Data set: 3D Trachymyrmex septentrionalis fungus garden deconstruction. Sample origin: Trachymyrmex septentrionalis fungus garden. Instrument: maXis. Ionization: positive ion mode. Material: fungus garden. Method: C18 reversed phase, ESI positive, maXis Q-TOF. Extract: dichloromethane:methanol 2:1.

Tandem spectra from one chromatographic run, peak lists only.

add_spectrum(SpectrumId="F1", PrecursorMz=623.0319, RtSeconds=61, ms2=[
    (289.942, 6),
    (331.954, 12),
    (333.948, 5),
    (351.959, 7),
    (353.957, 5),
    (373.964, 5),
    (393.970, 24),
    (395.964, 4),
    (413.976, 14),
    (415.972, 15),
    (455.986, 19),
    (457.986, 5),
    (475.994, 21),
    (477.988, 36),
    (478.990, 5),
    (540.005, 100),
    (541.008, 9),
    (558.018, 33),
    (623.032, 94)
])

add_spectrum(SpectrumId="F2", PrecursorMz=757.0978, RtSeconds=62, ms2=[
    (136.074, 11),
    (203.070, 5),
    (535.468, 4),
    (622.031, 5),
    (644.011, 100),
    (645.026, 11)
])

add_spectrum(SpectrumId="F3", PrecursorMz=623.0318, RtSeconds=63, ms2=[
    (289.943, 6),
    (329.958, 4),
    (331.955, 11),
    (351.959, 9),
    (353.954, 4),
    (393.971, 23),
    (395.967, 4),
    (413.976, 13),
    (415.972, 13),
    (455.988, 17),
    (457.985, 6),
    (475.993, 24),
    (477.988, 40),
    (540.006, 100),
    (541.010, 11),
    (558.016, 32),
    (623.032, 95)
])

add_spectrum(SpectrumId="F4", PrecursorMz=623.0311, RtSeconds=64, ms2=[
    (269.938, 4),
    (287.945, 5),
    (289.943, 7),
    (290.929, 5),
    (311.948, 4),
    (331.954, 13),
    (333.949, 5),
    (351.959, 9),
    (373.964, 5),
    (393.969, 25),
    (395.966, 5),
    (413.976, 17),
    (415.972, 17),
    (455.986, 21),
    (457.984, 6),
    (475.994, 24),
    (477.989, 43),
    (478.986, 5),
    (540.006, 100),
    (541.009, 11),
    (558.017, 35),
    (559.019, 4),
    (623.033, 98)
])

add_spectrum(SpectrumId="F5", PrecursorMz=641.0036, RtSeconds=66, ms2=[
    (195.090, 8),
    (210.953, 8),
    (228.957, 7),
    (234.117, 6),
    (273.146, 10),
    (292.126, 6),
    (322.023, 8),
    (327.155, 8),
    (329.145, 6),
    (347.101, 6),
    (355.081, 6),
    (359.161, 6),
    (449.532, 8),
    (460.069, 6),
    (494.274, 6),
    (501.244, 7),
    (517.995, 13),
    (544.134, 6),
    (601.943, 9),
    (602.024, 100),
    (603.017, 9),
    (622.041, 7),
    (637.985, 7),
    (641.012, 14)
])

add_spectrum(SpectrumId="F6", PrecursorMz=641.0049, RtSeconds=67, ms2=[
    (201.130, 5),
    (251.019, 5),
    (275.086, 4),
    (279.229, 5),
    (312.108, 4),
    (312.161, 4),
    (339.911, 4),
    (391.971, 4),
    (455.999, 7),
    (518.038, 8),
    (536.033, 4),
    (540.010, 10),
    (561.996, 8),
    (582.010, 9),
    (582.057, 4),
    (601.954, 11),
    (602.020, 100),
    (603.028, 8),
    (622.014, 5),
    (641.003, 13)
])

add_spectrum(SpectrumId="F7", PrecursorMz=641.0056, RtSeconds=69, ms2=[
    (156.082, 6),
    (218.090, 4),
    (337.210, 5),
    (476.983, 4),
    (540.012, 4),
    (582.019, 8),
    (602.026, 100),
    (603.025, 14),
    (622.024, 7),
    (641.001, 9)
])

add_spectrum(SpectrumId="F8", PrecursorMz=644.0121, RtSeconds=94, ms2=[
    (120.976, 6),
    (181.089, 7),
    (197.128, 5),
    (214.136, 5),
    (221.128, 5),
    (247.939, 5),
    (260.087, 6),
    (267.939, 9),
    (305.136, 5),
    (329.156, 5),
    (333.921, 5),
    (363.116, 5),
    (380.119, 5),
    (416.039, 5),
    (424.128, 5),
    (432.988, 5),
    (455.986, 19),
    (485.242, 5),
    (542.014, 10),
    (582.012, 18),
    (599.955, 11),
    (602.020, 78),
    (603.031, 5),
    (604.029, 5),
    (617.997, 6),
    (619.972, 7),
    (639.964, 10),
    (644.015, 100)
])

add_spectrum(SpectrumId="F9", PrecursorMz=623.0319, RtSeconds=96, ms2=[
    (287.947, 4),
    (289.943, 7),
    (291.938, 4),
    (331.953, 11),
    (351.960, 8),
    (353.955, 5),
    (393.970, 21),
    (395.966, 5),
    (413.977, 13),
    (415.972, 12),
    (455.987, 21),
    (457.983, 6),
    (475.993, 21),
    (477.990, 36),
    (478.989, 4),
    (540.006, 100),
    (541.009, 12),
    (558.016, 33),
    (559.019, 4),
    (623.033, 90)
])

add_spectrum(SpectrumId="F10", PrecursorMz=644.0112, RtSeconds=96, ms2=[
    (126.064, 6),
    (156.081, 7),
    (186.083, 6),
    (187.106, 6),
    (200.142, 6),
    (268.125, 9),
    (270.965, 8),
    (274.926, 6),
    (306.003, 7),
    (309.981, 7),
    (337.214, 6),
    (373.952, 7),
    (384.159, 7),
    (393.973, 15),
    (415.937, 6),
    (539.025, 6),
    (540.000, 6),
    (544.125, 10),
    (562.004, 8),
    (582.001, 7),
    (602.023, 86),
    (603.029, 28),
    (604.042, 6),
    (617.931, 6),
    (637.963, 8),
    (639.969, 14),
    (640.969, 6),
    (644.008, 100)
])

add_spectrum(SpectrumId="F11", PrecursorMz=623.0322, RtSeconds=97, ms2=[
    (289.943, 6),
    (290.926, 4),
    (291.937, 5),
    (329.958, 4),
    (331.953, 11),
    (351.961, 7),
    (353.956, 5),
    (373.963, 5),
    (393.970, 20),
    (395.966, 4),
    (413.977, 14),
    (415.973, 13),
    (455.987, 19),
    (457.983, 6),
    (475.993, 21),
    (477.989, 38),
    (478.989, 5),
    (540.006, 100),
    (541.010, 10),
    (558.017, 33),
    (559.021, 4),
    (623.033, 89)
])

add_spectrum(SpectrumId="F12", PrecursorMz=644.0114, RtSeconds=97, ms2=[
    (126.060, 4),
    (148.053, 5),
    (171.072, 4),
    (172.062, 4),
    (187.112, 4),
    (249.038, 4),
    (270.897, 5),
    (296.047, 5),
    (311.947, 4),
    (327.120, 5),
    (363.183, 4),
    (371.985, 4),
    (398.990, 4),
    (430.065, 4),
    (436.995, 4),
    (444.852, 6),
    (455.996, 6),
    (486.136, 4),
    (518.001, 15),
    (541.006, 6),
    (582.026, 5),
    (602.019, 82),
    (603.030, 9),
    (619.984, 5),
    (622.036, 8),
    (637.989, 4),
    (641.014, 5),
    (644.010, 100)
])

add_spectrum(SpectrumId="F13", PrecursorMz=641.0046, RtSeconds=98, ms2=[
    (271.098, 4),
    (321.009, 4),
    (517.997, 5),
    (540.005, 6),
    (562.036, 6),
    (582.005, 5),
    (602.019, 100),
    (603.025, 10),
    (604.023, 8),
    (622.027, 6),
    (630.997, 5)
])

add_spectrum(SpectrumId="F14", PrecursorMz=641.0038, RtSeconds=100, ms2=[
    (443.288, 4),
    (518.014, 6),
    (540.018, 5),
    (583.016, 7),
    (602.025, 100),
    (603.025, 23),
    (622.034, 5)
])

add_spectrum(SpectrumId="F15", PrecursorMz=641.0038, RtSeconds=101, ms2=[
    (225.021, 5),
    (262.929, 4),
    (375.179, 5),
    (443.202, 4),
    (517.990, 5),
    (540.003, 6),
    (542.027, 5),
    (582.027, 4),
    (583.005, 4),
    (592.011, 5),
    (596.870, 4),
    (602.028, 100),
    (603.026, 12),
    (622.030, 5),
    (637.989, 8),
    (641.012, 8)
])

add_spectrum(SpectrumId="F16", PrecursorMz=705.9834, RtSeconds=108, ms2=[
    (320.118, 5),
    (357.153, 8),
    (377.190, 6),
    (429.978, 5),
    (485.936, 6),
    (581.995, 5),
    (583.034, 6),
    (601.969, 7),
    (602.027, 52),
    (622.030, 7),
    (644.007, 100),
    (645.013, 15),
    (658.012, 6),
    (660.331, 5),
    (677.993, 7),
    (685.977, 11),
    (705.987, 61)
])

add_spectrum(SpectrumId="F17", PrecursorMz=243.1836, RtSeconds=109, ms2=[
    (102.054, 4),
    (102.094, 100),
    (103.096, 5),
    (110.074, 12),
    (113.073, 5),
    (123.116, 9),
    (128.108, 8),
    (129.103, 4),
    (184.170, 9)
])

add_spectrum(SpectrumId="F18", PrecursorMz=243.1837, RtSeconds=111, ms2=[
    (95.090, 4),
    (102.094, 100),
    (103.099, 7),
    (114.097, 5),
    (123.117, 42),
    (124.120, 5),
    (128.106, 10),
    (159.000, 4),
    (207.095, 4)
])

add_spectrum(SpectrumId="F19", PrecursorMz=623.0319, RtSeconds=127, ms2=[
    (269.938, 5),
    (289.943, 7),
    (290.927, 4),
    (291.940, 4),
    (331.953, 12),
    (351.958, 10),
    (352.944, 4),
    (353.955, 6),
    (373.962, 4),
    (393.970, 24),
    (395.966, 5),
    (413.975, 13),
    (415.971, 14),
    (455.985, 19),
    (457.983, 8),
    (475.993, 24),
    (477.989, 39),
    (478.986, 4),
    (540.005, 100),
    (541.008, 13),
    (558.016, 36),
    (559.018, 5),
    (623.033, 95)
])

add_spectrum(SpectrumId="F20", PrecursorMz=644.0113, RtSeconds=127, ms2=[
    (187.130, 6),
    (206.970, 5),
    (212.048, 5),
    (220.921, 5),
    (222.102, 5),
    (286.113, 7),
    (291.952, 5),
    (297.125, 6),
    (301.099, 6),
    (323.145, 6),
    (330.043, 5),
    (331.231, 5),
    (358.142, 6),
    (396.189, 5),
    (421.145, 5),
    (435.936, 6),
    (455.996, 8),
    (518.003, 6),
    (538.039, 7),
    (542.004, 9),
    (579.950, 5),
    (582.017, 14),
    (602.020, 79),
    (603.023, 13),
    (604.019, 5),
    (617.951, 6),
    (641.521, 6),
    (644.013, 100)
])

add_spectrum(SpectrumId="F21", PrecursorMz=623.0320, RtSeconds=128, ms2=[
    (287.947, 4),
    (289.943, 6),
    (290.927, 5),
    (331.954, 12),
    (351.961, 7),
    (393.971, 22),
    (395.967, 4),
    (413.975, 15),
    (415.972, 14),
    (455.986, 21),
    (457.983, 6),
    (475.993, 23),
    (477.989, 39),
    (478.990, 4),
    (540.006, 100),
    (541.008, 13),
    (558.018, 34),
    (623.032, 98)
])

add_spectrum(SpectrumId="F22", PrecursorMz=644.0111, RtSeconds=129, ms2=[
    (149.050, 7),
    (157.046, 5),
    (167.999, 5),
    (175.041, 6),
    (196.073, 5),
    (247.927, 5),
    (248.979, 6),
    (258.283, 6),
    (266.122, 5),
    (332.926, 7),
    (348.037, 6),
    (353.177, 5),
    (393.971, 5),
    (482.408, 7),
    (518.004, 9),
    (519.013, 5),
    (522.004, 7),
    (538.015, 5),
    (561.997, 12),
    (582.010, 16),
    (601.950, 5),
    (602.026, 63),
    (603.017, 7),
    (603.988, 6),
    (639.971, 13),
    (641.009, 14),
    (641.951, 5),
    (644.011, 100)
])

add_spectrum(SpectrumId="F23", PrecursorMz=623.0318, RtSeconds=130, ms2=[
    (269.939, 4),
    (287.946, 4),
    (289.945, 7),
    (291.939, 4),
    (331.955, 11),
    (351.962, 7),
    (353.955, 5),
    (393.970, 21),
    (413.978, 16),
    (415.973, 13),
    (455.987, 20),
    (457.985, 7),
    (475.994, 23),
    (477.990, 39),
    (478.987, 4),
    (540.006, 100),
    (541.009, 11),
    (558.017, 37),
    (623.033, 96)
])

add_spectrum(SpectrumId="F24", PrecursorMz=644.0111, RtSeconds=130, ms2=[
    (204.064, 6),
    (216.096, 10),
    (221.092, 6),
    (242.077, 6),
    (248.987, 7),
    (256.129, 6),
    (327.234, 7),
    (373.981, 7),
    (393.965, 7),
    (408.080, 7),
    (435.983, 6),
    (455.987, 10),
    (477.993, 13),
    (501.265, 6),
    (517.999, 9),
    (521.994, 10),
    (540.026, 8),
    (561.974, 6),
    (569.791, 5),
    (579.954, 8),
    (582.011, 11),
    (599.926, 6),
    (602.023, 79),
    (602.923, 8),
    (603.025, 13),
    (639.969, 9),
    (641.018, 7),
    (644.014, 100)
])

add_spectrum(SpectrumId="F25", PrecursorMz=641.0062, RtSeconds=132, ms2=[
    (144.096, 4),
    (310.990, 5),
    (324.127, 4),
    (326.067, 5),
    (338.001, 4),
    (411.181, 5),
    (414.958, 5),
    (455.994, 6),
    (538.002, 4),
    (540.013, 5),
    (582.023, 12),
    (602.024, 100),
    (603.028, 12),
    (641.003, 11)
])

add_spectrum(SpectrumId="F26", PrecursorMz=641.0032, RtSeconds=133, ms2=[
    (155.083, 5),
    (195.082, 9),
    (213.123, 11),
    (214.127, 7),
    (247.934, 5),
    (267.134, 5),
    (275.049, 5),
    (282.029, 5),
    (302.078, 8),
    (322.019, 6),
    (337.201, 6),
    (338.217, 6),
    (369.136, 5),
    (422.187, 6),
    (425.073, 5),
    (494.000, 5),
    (518.007, 5),
    (525.224, 6),
    (541.065, 7),
    (548.011, 5),
    (558.188, 6),
    (582.019, 8),
    (601.936, 11),
    (601.973, 13),
    (602.026, 100),
    (603.020, 18),
    (605.024, 6),
    (622.022, 12)
])

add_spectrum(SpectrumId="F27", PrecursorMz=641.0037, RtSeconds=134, ms2=[
    (222.072, 4),
    (366.146, 5),
    (393.204, 4),
    (393.975, 7),
    (417.131, 6),
    (499.112, 4),
    (587.144, 4),
    (602.026, 100),
    (603.029, 19),
    (619.940, 5),
    (622.005, 4),
    (641.000, 14)
])

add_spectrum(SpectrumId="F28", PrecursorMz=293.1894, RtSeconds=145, ms2=[
    (97.066, 9),
    (109.027, 7),
    (110.075, 10),
    (111.119, 7),
    (123.117, 12),
    (129.102, 11),
    (136.077, 35),
    (145.053, 51),
    (146.054, 9),
    (162.084, 11),
    (165.107, 7),
    (169.097, 16),
    (181.057, 9),
    (199.173, 7),
    (201.125, 14),
    (202.107, 100),
    (203.114, 12),
    (204.120, 7),
    (213.097, 9),
    (227.138, 15),
    (228.117, 11),
    (234.137, 14),
    (237.228, 7),
    (243.143, 12),
    (245.152, 35),
    (259.133, 11),
    (271.171, 8),
    (291.160, 15)
])

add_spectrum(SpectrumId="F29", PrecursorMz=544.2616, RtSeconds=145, ms2=[
    (133.048, 14),
    (147.080, 9),
    (155.079, 9),
    (171.112, 9),
    (181.061, 17),
    (187.109, 27),
    (213.120, 10),
    (215.145, 19),
    (217.088, 17),
    (218.089, 11),
    (227.065, 27),
    (228.077, 12),
    (229.117, 11),
    (231.064, 9),
    (245.077, 100),
    (246.076, 10),
    (252.142, 8),
    (261.129, 8),
    (282.108, 15),
    (297.152, 10),
    (300.118, 17),
    (300.152, 13),
    (312.150, 14),
    (330.136, 17),
    (340.148, 11),
    (342.189, 9),
    (358.158, 16),
    (359.167, 11)
])

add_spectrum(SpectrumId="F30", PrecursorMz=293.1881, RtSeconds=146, ms2=[
    (99.048, 4),
    (102.090, 9),
    (112.077, 4),
    (112.093, 5),
    (123.118, 16),
    (124.120, 5),
    (129.103, 11),
    (134.013, 5),
    (136.075, 18),
    (145.050, 28),
    (147.114, 4),
    (188.073, 7),
    (195.090, 5),
    (200.068, 5),
    (200.098, 6),
    (201.119, 7),
    (202.108, 100),
    (203.114, 6),
    (213.124, 6),
    (215.085, 6),
    (227.138, 9),
    (245.149, 24),
    (246.121, 8),
    (246.154, 4),
    (253.000, 5),
    (260.191, 6),
    (263.068, 4),
    (291.155, 12)
])
